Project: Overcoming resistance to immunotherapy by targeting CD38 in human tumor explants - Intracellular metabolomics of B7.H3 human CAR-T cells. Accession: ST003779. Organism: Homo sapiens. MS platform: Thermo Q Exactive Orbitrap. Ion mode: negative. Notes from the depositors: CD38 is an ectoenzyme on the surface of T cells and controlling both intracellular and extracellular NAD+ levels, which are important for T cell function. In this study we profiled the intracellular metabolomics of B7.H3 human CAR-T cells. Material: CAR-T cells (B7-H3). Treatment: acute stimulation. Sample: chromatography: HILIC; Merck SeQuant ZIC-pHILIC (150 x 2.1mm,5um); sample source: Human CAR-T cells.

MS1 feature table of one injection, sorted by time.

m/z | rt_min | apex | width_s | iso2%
269.248 | 1.70 | 2.1e5 | 19 | -
303.232 | 1.70 | 2.1e5 | 15 | -
686.423 | 1.70 | 1.9e5 | 9 | -
822.578 | 1.70 | 1.7e5 | 21 | -
441.252 | 1.70 | 1.5e5 | 15 | -
763.564 | 1.72 | 7.4e5 | 25 | 17
485.133 | 1.72 | 3.2e5 | 16 | -
829.581 | 1.72 | 3.2e5 | 16 | -
856.609 | 1.72 | 3.1e5 | 17 | -
339.163 | 1.72 | 2.7e5 | 12 | -
403.306 | 1.72 | 2.1e5 | 14 | -
183.011 | 1.72 | 2.1e5 | 13 | -
283.137 | 1.74 | 1.1e6 | 12 | -
279.163 | 1.74 | 7.9e5 | 9 | -
471.117 | 1.74 | 4.8e5 | 12 | -
315.136 | 1.74 | 4.6e5 | 10 | -
281.134 | 1.74 | 2.9e5 | 9 | -
323.168 | 1.74 | 2.6e5 | 13 | -
413.196 | 1.76 | 1.1e6 | 15 | -
295.137 | 1.76 | 9.3e5 | 9 | 26
281.248 | 1.76 | 8.2e5 | 17 | -
327.163 | 1.76 | 6.9e5 | 10 | -
269.211 | 1.76 | 4.9e5 | 15 | -
385.178 | 1.76 | 3.4e5 | 13 | -
269.121 | 1.76 | 3.1e5 | 10 | -
93.009 | 1.76 | 2.7e5 | 35 | -
310.902 | 1.76 | 2.3e5 | 13 | -
144.020 | 1.76 | 2.2e5 | 57 | -
369.980 | 1.76 | 2.1e5 | 10 | -
311.222 | 1.76 | 1.9e5 | 16 | -
253.217 | 1.76 | 1.8e5 | 16 | -
133.066 | 1.76 | 1.7e5 | 23 | -
136.999 | 1.76 | 1.6e5 | 119 | -
232.924 | 1.78 | 9.3e5 | 5 | -
309.152 | 1.78 | 6.6e5 | 13 | -
279.123 | 1.78 | 6.4e5 | 15 | -
280.952 | 1.78 | 5.3e5 | 7 | -
277.144 | 1.78 | 3.9e5 | 20 | -
311.132 | 1.78 | 3.1e5 | 12 | -
283.101 | 1.78 | 2.8e5 | 9 | -
292.891 | 1.78 | 2.6e5 | 22 | -
672.405 | 1.78 | 2.3e5 | 9 | -
269.130 | 1.78 | 1.8e5 | 10 | -
227.201 | 1.80 | 6.4e5 | 17 | -
341.179 | 1.80 | 3.6e5 | 10 | -
240.058 | 1.80 | 3.4e5 | 8 | -
205.159 | 1.80 | 2.7e5 | 14 | -
265.156 | 1.80 | 2.3e5 | 9 | -
297.046 | 1.80 | 2.1e5 | 16 | -
249.152 | 1.80 | 1.9e5 | 8 | -
223.028 | 1.82 | 1.4e6 | 13 | -
225.071 | 1.82 | 6.8e5 | 8 | -
313.147 | 1.82 | 4.3e5 | 10 | -
584.357 | 1.82 | 3.1e5 | 21 | -
269.085 | 1.82 | 2.7e5 | 9 | -
281.142 | 1.82 | 2.5e5 | 9 | -
281.121 | 1.82 | 2.4e5 | 9 | -
271.227 | 1.82 | 2.3e5 | 17 | -
267.105 | 1.82 | 2.3e5 | 9 | -
224.027 | 1.82 | 2.2e5 | 12 | -
341.142 | 1.82 | 1.7e5 | 10 | -
209.085 | 1.82 | 1.6e5 | 5 | -
283.191 | 1.82 | 1.5e5 | 16 | -
216.124 | 1.84 | 1.3e6 | 12 | -
257.175 | 1.84 | 5.6e5 | 10 | -
199.170 | 1.84 | 5.2e5 | 13 | -
255.069 | 1.84 | 4.4e5 | 8 | -
241.217 | 1.84 | 2.3e5 | 21 | -
528.272 | 1.84 | 2.0e5 | 15 | -
337.054 | 1.84 | 1.8e5 | 9 | -
248.079 | 1.84 | 1.7e5 | 8 | -
171.067 | 1.86 | 9.0e5 | 5 | -
241.054 | 1.90 | 5.5e5 | 13 | -
261.058 | 1.90 | 2.2e5 | 8 | -
367.064 | 1.92 | 8.5e5 | 8 | -
222.040 | 1.92 | 5.5e5 | 13 | -
185.154 | 1.92 | 4.3e5 | 10 | -
281.059 | 1.94 | 5.3e5 | 10 | -
433.030 | 1.94 | 1.9e5 | 9 | -
166.040 | 1.96 | 1.0e6 | 8 | -
498.288 | 1.96 | 9.6e5 | 12 | -
299.114 | 1.96 | 6.1e5 | 10 | -
209.094 | 1.96 | 5.4e5 | 7 | -
360.120 | 1.96 | 2.6e5 | 8 | -
401.110 | 1.96 | 2.2e5 | 13 | -
149.009 | 1.97 | 1.2e6 | 7 | -
227.038 | 1.97 | 8.6e5 | 7 | -
329.125 | 1.97 | 7.8e5 | 13 | -
556.325 | 1.97 | 3.5e5 | 20 | -
483.168 | 1.97 | 3.0e5 | 10 | -
253.144 | 1.97 | 1.7e5 | 19 | -
201.022 | 1.97 | 1.6e5 | 8 | -
223.181 | 1.97 | 1.5e5 | 10 | -
417.073 | 1.99 | 7.0e5 | 9 | -
355.073 | 1.99 | 5.5e5 | 9 | -
118.041 | 1.99 | 5.3e5 | 3 | -
177.078 | 1.99 | 5.1e5 | 6 | -
147.067 | 1.99 | 5.1e5 | 9 | -
201.113 | 1.99 | 5.0e5 | 8 | -
171.059 | 1.99 | 2.7e5 | 8 | -
74.007 | 1.99 | 2.7e5 | 6 | -
158.061 | 1.99 | 2.4e5 | 7 | -
193.048 | 1.99 | 2.0e5 | 7 | -
193.073 | 1.99 | 1.9e5 | 15 | -
230.996 | 1.99 | 1.9e5 | 8 | -
203.057 | 1.99 | 1.9e5 | 7 | -
199.073 | 1.99 | 1.7e5 | 14 | -
221.081 | 1.99 | 1.6e5 | 14 | -
507.056 | 2.01 | 1.3e6 | 12 | 10
145.052 | 2.01 | 1.2e6 | 7 | -
121.052 | 2.01 | 1.2e6 | 5 | -
163.062 | 2.01 | 1.1e6 | 6 | -
148.051 | 2.01 | 9.9e5 | 7 | -
171.067 | 2.01 | 9.8e5 | 6 | -
136.051 | 2.01 | 8.0e5 | 5 | -
157.052 | 2.01 | 7.4e5 | 8 | -
175.062 | 2.01 | 6.2e5 | 6 | -
133.052 | 2.01 | 6.2e5 | 9 | -
117.034 | 2.01 | 6.0e5 | 9 | -
159.067 | 2.01 | 5.8e5 | 6 | -
130.041 | 2.01 | 5.3e5 | 7 | -
162.067 | 2.01 | 4.8e5 | 6 | -
232.924 | 2.01 | 4.7e5 | 7 | -
189.078 | 2.01 | 4.7e5 | 7 | -
186.078 | 2.01 | 4.6e5 | 7 | -
202.073 | 2.01 | 4.4e5 | 7 | -
150.067 | 2.01 | 4.3e5 | 6 | -
216.088 | 2.01 | 4.2e5 | 6 | -
179.057 | 2.01 | 3.9e5 | 7 | -
198.078 | 2.01 | 3.9e5 | 9 | -
108.020 | 2.01 | 3.7e5 | 5 | -
161.047 | 2.01 | 3.6e5 | 6 | -
187.062 | 2.01 | 3.4e5 | 9 | -
172.062 | 2.01 | 3.4e5 | 8 | -
177.092 | 2.01 | 3.3e5 | 8 | -
201.078 | 2.01 | 3.1e5 | 7 | -
200.094 | 2.01 | 3.1e5 | 6 | -
225.089 | 2.01 | 3.0e5 | 6 | -
146.072 | 2.01 | 3.0e5 | 6 | -
149.047 | 2.01 | 2.7e5 | 6 | -
135.067 | 2.01 | 2.6e5 | 6 | -
152.046 | 2.01 | 2.2e5 | 5 | -
210.078 | 2.01 | 2.1e5 | 10 | -
184.062 | 2.01 | 2.0e5 | 8 | -
155.107 | 2.01 | 1.9e5 | 23 | -
395.066 | 2.01 | 1.6e5 | 8 | -
94.977 | 2.01 | 1.6e5 | 35 | -
403.020 | 2.03 | 3.0e5 | 8 | -
287.030 | 2.03 | 1.7e5 | 9 | -
332.125 | 2.05 | 2.5e5 | 10 | -
192.066 | 2.05 | 1.7e5 | 12 | -
249.088 | 2.05 | 1.5e5 | 10 | -
297.072 | 2.07 | 1.7e5 | 12 | -
307.112 | 2.09 | 1.2e6 | 8 | -
341.280 | 2.09 | 2.4e5 | 13 | -
351.033 | 2.09 | 2.2e5 | 8 | -
177.067 | 2.09 | 2.1e5 | 14 | -
317.041 | 2.11 | 6.2e5 | 9 | -
225.007 | 2.11 | 2.7e5 | 7 | -
141.092 | 2.11 | 2.3e5 | 10 | -
185.118 | 2.11 | 1.7e5 | 19 | -
213.022 | 2.13 | 9.8e5 | 6 | -
448.306 | 2.13 | 6.3e5 | 10 | -
219.077 | 2.13 | 2.8e5 | 12 | -
290.078 | 2.13 | 2.7e5 | 8 | -
265.082 | 2.13 | 2.6e5 | 12 | -
180.030 | 2.13 | 2.2e5 | 9 | -
514.283 | 2.13 | 2.1e5 | 6 | -
189.067 | 2.13 | 2.0e5 | 13 | -
347.136 | 2.13 | 1.8e5 | 14 | -
209.009 | 2.13 | 1.8e5 | 14 | -
285.062 | 2.15 | 5.0e5 | 7 | -
241.073 | 2.15 | 3.6e5 | 7 | -
207.077 | 2.15 | 3.0e5 | 10 | -
197.056 | 2.15 | 2.7e5 | 17 | -
289.046 | 2.15 | 2.0e5 | 8 | -
159.084 | 2.15 | 1.8e5 | 7 | -
257.104 | 2.15 | 1.6e5 | 8 | -
301.130 | 2.17 | 1.3e6 | 6 | -
171.102 | 2.17 | 8.8e5 | 10 | -
403.125 | 2.17 | 7.0e5 | 7 | -
247.119 | 2.17 | 6.1e5 | 7 | -
276.098 | 2.17 | 4.3e5 | 8 | -
221.154 | 2.17 | 3.9e5 | 9 | -
228.160 | 2.17 | 3.5e5 | 6 | -
331.141 | 2.17 | 3.4e5 | 8 | -
127.076 | 2.17 | 3.2e5 | 6 | -
111.045 | 2.17 | 3.1e5 | 8 | -
179.082 | 2.17 | 3.1e5 | 8 | -
285.126 | 2.17 | 2.1e5 | 5 | -
453.105 | 2.17 | 2.1e5 | 5 | -
232.072 | 2.17 | 1.9e5 | 8 | -
259.083 | 2.17 | 1.8e5 | 12 | -
215.110 | 2.17 | 1.7e5 | 6 | -
477.118 | 2.19 | 9.6e5 | 7 | -
350.118 | 2.19 | 9.4e5 | 5 | -
421.092 | 2.19 | 8.9e5 | 5 | -
301.120 | 2.19 | 8.4e5 | 7 | -
246.088 | 2.19 | 7.4e5 | 8 | -
320.088 | 2.19 | 7.3e5 | 7 | -
157.087 | 2.19 | 5.5e5 | 6 | -
277.082 | 2.19 | 5.3e5 | 7 | -
261.098 | 2.19 | 4.9e5 | 6 | -
164.059 | 2.19 | 4.5e5 | 6 | -
204.077 | 2.19 | 4.1e5 | 7 | -
154.087 | 2.19 | 4.0e5 | 6 | -
258.119 | 2.19 | 4.0e5 | 5 | -
137.072 | 2.19 | 3.7e5 | 8 | -
247.072 | 2.19 | 3.0e5 | 7 | -
421.127 | 2.19 | 2.9e5 | 6 | -
215.093 | 2.19 | 2.9e5 | 7 | -
159.102 | 2.19 | 2.9e5 | 7 | -
263.067 | 2.19 | 2.7e5 | 10 | -
221.056 | 2.19 | 2.4e5 | 6 | -
309.101 | 2.19 | 2.1e5 | 7 | -
163.076 | 2.19 | 2.0e5 | 9 | -
145.087 | 2.19 | 2.0e5 | 5 | -
262.083 | 2.19 | 2.0e5 | 10 | -
234.088 | 2.19 | 2.0e5 | 10 | -
258.088 | 2.19 | 1.9e5 | 6 | -
195.041 | 2.19 | 1.7e5 | 15 | -
322.056 | 2.19 | 1.7e5 | 12 | -
287.114 | 2.19 | 1.7e5 | 7 | -
231.088 | 2.19 | 1.6e5 | 13 | -
188.083 | 2.19 | 1.6e5 | 16 | -
272.140 | 2.19 | 1.6e5 | 7 | -
327.035 | 2.19 | 1.6e5 | 6 | -
185.027 | 2.21 | 8.1e5 | 12 | -
218.093 | 2.21 | 6.4e5 | 7 | -
248.103 | 2.21 | 6.3e5 | 7 | -
267.062 | 2.21 | 5.5e5 | 7 | -
526.164 | 2.21 | 5.2e5 | 5 | -
267.098 | 2.21 | 5.1e5 | 24 | -
175.024 | 2.21 | 4.6e5 | 7 | -
237.088 | 2.21 | 4.4e5 | 12 | -
321.072 | 2.21 | 4.2e5 | 9 | -
274.082 | 2.21 | 3.4e5 | 17 | -
235.035 | 2.21 | 3.4e5 | 16 | -
221.125 | 2.21 | 2.7e5 | 5 | -
312.072 | 2.21 | 2.5e5 | 6 | -
318.073 | 2.21 | 2.3e5 | 16 | -
178.062 | 2.21 | 2.2e5 | 14 | -
561.148 | 2.21 | 2.2e5 | 10 | -
241.144 | 2.21 | 2.1e5 | 7 | -
176.082 | 2.21 | 2.1e5 | 18 | -
217.061 | 2.21 | 2.0e5 | 7 | -
149.060 | 2.21 | 1.9e5 | 18 | -
79.957 | 2.21 | 1.9e5 | 12 | -
452.094 | 2.21 | 1.9e5 | 7 | -
183.102 | 2.21 | 1.8e5 | 9 | -
419.121 | 2.21 | 1.6e5 | 6 | -
337.056 | 2.21 | 1.5e5 | 14 | -
326.987 | 2.23 | 2.0e5 | 13 | -
154.022 | 2.24 | 5.1e5 | 12 | -
153.028 | 2.24 | 4.1e5 | 8 | -
339.083 | 2.24 | 2.4e5 | 30 | -
106.017 | 2.24 | 1.8e5 | 24 | -
153.014 | 2.24 | 1.8e5 | 9 | -
175.051 | 2.24 | 1.6e5 | 31 | -
211.025 | 2.24 | 1.5e5 | 18 | -
155.026 | 2.26 | 5.3e5 | 12 | -
207.012 | 2.26 | 5.1e5 | 15 | -
96.960 | 2.26 | 2.7e5 | 10 | -
152.054 | 2.28 | 1.2e6 | 24 | -
199.024 | 2.28 | 5.8e5 | 15 | -
135.051 | 2.28 | 5.8e5 | 14 | -
135.061 | 2.28 | 5.4e5 | 24 | -
229.022 | 2.28 | 3.9e5 | 25 | -
219.041 | 2.28 | 1.7e5 | 17 | -
178.050 | 2.28 | 1.5e5 | 17 | -
182.045 | 2.30 | 8.0e5 | 14 | -
168.049 | 2.32 | 2.2e5 | 21 | -
497.091 | 2.34 | 2.3e5 | 20 | -
336.976 | 2.34 | 2.1e5 | 21 | -
129.055 | 2.36 | 6.3e5 | 24 | -
507.099 | 2.36 | 4.0e5 | 20 | -
492.108 | 2.36 | 3.8e5 | 21 | -
347.017 | 2.36 | 2.9e5 | 24 | -
122.024 | 2.36 | 2.3e5 | 28 | -
313.056 | 2.36 | 2.1e5 | 15 | -
275.067 | 2.36 | 2.0e5 | 28 | -
99.009 | 2.36 | 2.0e5 | 24 | -
152.035 | 2.38 | 4.9e5 | 17 | -
115.003 | 2.38 | 3.2e5 | 20 | -
268.093 | 2.38 | 2.4e5 | 38 | -
198.040 | 2.38 | 2.0e5 | 14 | -
218.057 | 2.38 | 1.6e5 | 28 | -
154.947 | 2.40 | 1.2e6 | 5 | -
137.035 | 2.40 | 9.5e5 | 28 | -
370.868 | 2.40 | 8.4e5 | 6 | -
292.891 | 2.40 | 7.9e5 | 9 | -
148.051 | 2.40 | 7.9e5 | 5 | -
163.062 | 2.40 | 7.7e5 | 3 | -
259.033 | 2.40 | 6.5e5 | 25 | -
310.901 | 2.40 | 6.4e5 | 12 | -
171.067 | 2.40 | 6.2e5 | 3 | -
150.067 | 2.40 | 6.0e5 | 16 | -
145.014 | 2.40 | 5.4e5 | 15 | -
133.040 | 2.40 | 4.6e5 | 27 | -
175.062 | 2.40 | 4.0e5 | 5 | -
174.067 | 2.40 | 4.0e5 | 22 | -
198.078 | 2.40 | 3.9e5 | 6 | -
233.924 | 2.40 | 3.7e5 | 6 | -
105.045 | 2.40 | 3.6e5 | 30 | -
202.073 | 2.40 | 3.2e5 | 5 | -
189.078 | 2.40 | 3.2e5 | 5 | -
194.939 | 2.40 | 3.1e5 | 6 | -
173.957 | 2.40 | 3.0e5 | 5 | -
123.020 | 2.40 | 2.8e5 | 31 | -
411.016 | 2.40 | 2.8e5 | 30 | -
174.954 | 2.40 | 2.2e5 | 7 | -
488.993 | 2.40 | 1.7e5 | 7 | -
183.041 | 2.40 | 1.5e5 | 27 | -
117.046 | 2.40 | 1.5e5 | 25 | -
118.904 | 2.42 | 6.5e5 | 6 | -
228.088 | 2.42 | 2.4e5 | 15 | -
213.963 | 2.44 | 9.9e5 | 12 | 14
135.051 | 2.46 | 4.9e5 | 16 | -
203.002 | 2.46 | 3.4e5 | 12 | -
236.067 | 2.46 | 3.3e5 | 63 | -
195.077 | 2.46 | 2.7e5 | 29 | -
194.057 | 2.46 | 2.0e5 | 15 | -
108.045 | 2.46 | 1.8e5 | 25 | -
419.002 | 2.48 | 2.7e5 | 24 | -
293.077 | 2.50 | 2.5e5 | 56 | -
167.082 | 2.50 | 2.5e5 | 19 | -
149.001 | 2.51 | 1.3e6 | 10 | -
162.894 | 2.51 | 6.0e5 | 12 | -
120.901 | 2.51 | 4.7e5 | 12 | -
172.991 | 2.51 | 3.6e5 | 8 | -
164.891 | 2.51 | 2.0e5 | 10 | -
179.011 | 2.51 | 1.5e5 | 12 | -
160.897 | 2.53 | 5.7e5 | 12 | -
143.035 | 2.53 | 1.9e5 | 12 | -
145.052 | 2.55 | 1.4e6 | 5 | -
121.052 | 2.55 | 1.2e6 | 5 | -
163.062 | 2.55 | 1.2e6 | 5 | -
148.051 | 2.55 | 1.0e6 | 5 | -
171.067 | 2.55 | 1.0e6 | 5 | -
157.052 | 2.55 | 7.8e5 | 5 | -
133.052 | 2.55 | 6.8e5 | 5 | -
159.067 | 2.55 | 6.7e5 | 5 | -
175.062 | 2.55 | 6.0e5 | 5 | -
147.067 | 2.55 | 5.3e5 | 5 | -
162.067 | 2.55 | 5.2e5 | 5 | -
186.078 | 2.55 | 4.9e5 | 6 | -
177.078 | 2.55 | 4.6e5 | 5 | -
189.078 | 2.55 | 4.5e5 | 5 | -
202.073 | 2.55 | 4.5e5 | 5 | -
139.051 | 2.55 | 4.4e5 | 16 | -
173.083 | 2.55 | 3.9e5 | 5 | -
225.089 | 2.55 | 3.6e5 | 5 | -
108.020 | 2.55 | 3.4e5 | 5 | -
214.073 | 2.55 | 3.4e5 | 7 | -
113.024 | 2.55 | 3.2e5 | 12 | -
144.056 | 2.55 | 3.1e5 | 6 | -
216.089 | 2.55 | 3.1e5 | 5 | -
201.078 | 2.55 | 3.1e5 | 7 | -
179.057 | 2.55 | 2.8e5 | 12 | -
160.063 | 2.55 | 2.8e5 | 14 | -
210.078 | 2.55 | 2.6e5 | 8 | -
164.083 | 2.55 | 2.4e5 | 66 | -
183.067 | 2.55 | 2.0e5 | 9 | -
151.040 | 2.55 | 1.9e5 | 19 | -
213.089 | 2.55 | 1.9e5 | 15 | -
188.058 | 2.55 | 1.8e5 | 7 | -
239.104 | 2.55 | 1.6e5 | 27 | -
241.083 | 2.55 | 1.5e5 | 45 | -
155.082 | 2.59 | 1.6e5 | 15 | -
92.021 | 2.61 | 5.2e5 | 12 | -
74.991 | 2.61 | 4.6e5 | 13 | -
93.001 | 2.61 | 2.8e5 | 12 | -
239.019 | 2.67 | 5.3e5 | 14 | -
169.014 | 2.67 | 2.2e5 | 15 | -
197.009 | 2.69 | 2.5e5 | 15 | -
301.056 | 2.69 | 2.0e5 | 19 | -
83.014 | 2.71 | 3.6e5 | 12 | -
292.093 | 2.71 | 3.3e5 | 24 | -
259.072 | 2.71 | 1.7e5 | 30 | -
143.071 | 2.71 | 1.7e5 | 75 | -
204.051 | 2.73 | 5.9e5 | 20 | -
154.998 | 2.77 | 8.1e5 | 10 | -
192.066 | 2.77 | 7.1e5 | 27 | -
163.051 | 2.79 | 1.1e6 | 28 | -
295.093 | 2.79 | 3.6e5 | 21 | -
323.088 | 2.79 | 2.7e5 | 27 | -
169.062 | 2.79 | 2.0e5 | 22 | -
121.052 | 2.81 | 7.4e5 | 10 | -
171.067 | 2.81 | 7.1e5 | 10 | -
118.041 | 2.81 | 5.0e5 | 8 | -
130.041 | 2.81 | 4.7e5 | 8 | -
217.035 | 2.81 | 3.4e5 | 16 | -
172.062 | 2.81 | 2.7e5 | 21 | -
216.089 | 2.81 | 2.6e5 | 14 | -
200.094 | 2.81 | 2.3e5 | 14 | -
144.056 | 2.81 | 2.1e5 | 16 | -
269.077 | 2.81 | 1.7e5 | 29 | -
190.062 | 2.81 | 1.7e5 | 71 | -
135.067 | 2.81 | 1.6e5 | 38 | -
233.056 | 2.82 | 1.9e5 | 23 | -
